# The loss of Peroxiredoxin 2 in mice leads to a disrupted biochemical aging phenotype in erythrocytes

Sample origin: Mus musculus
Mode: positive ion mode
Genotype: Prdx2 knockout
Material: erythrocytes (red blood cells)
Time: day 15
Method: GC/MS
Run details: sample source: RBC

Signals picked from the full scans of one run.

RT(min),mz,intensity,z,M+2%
3.31,204.2,3.7e5,-,-
3.31,59.1,3.7e5,-,-
3.31,100.1,3.1e5,-,-
3.35,143.1,3.8e5,-,-
3.37,66.1,7.6e5,-,-
3.38,147.1,9.5e6,1,6
3.38,203.2,1.0e6,1,12
3.38,114.1,4.7e5,-,-
3.38,131.1,3.8e5,-,-
3.38,145.6,3.7e5,-,-
3.39,120.1,3.6e5,1,-
3.39,170.1,3.5e5,1,8
3.39,58.1,9.7e6,-,-
3.39,101.1,7.7e6,-,-
3.39,86.1,3.4e6,1,-
3.40,72.0,2.6e6,-,-
3.40,56.1,9.9e5,-,-
3.41,143.1,8.8e5,-,-
3.42,73.0,2.4e7,1,26
3.42,70.0,2.1e7,1,-
3.42,144.1,1.2e7,1,4
3.42,159.1,7.3e6,1,5
3.42,116.1,4.6e6,1,4
3.42,102.1,4.3e6,1,5
3.42,158.1,2.6e6,-,-
3.42,69.0,2.3e6,-,-
3.42,59.1,2.1e6,-,-
3.42,100.1,1.2e6,-,-
3.42,68.1,1.1e6,-,-
3.42,142.6,8.7e5,-,-
3.42,115.2,7.3e5,-,-
3.42,131.1,5.9e5,-,-
3.42,61.1,5.7e5,-,-
3.42,55.1,5.1e5,-,-
3.42,64.5,5.0e5,-,-
3.42,141.9,4.6e5,-,-
3.42,157.3,4.1e5,-,-
3.42,60.1,4.1e5,-,-
3.42,57.1,3.9e5,-,-
3.42,54.1,3.3e5,-,-
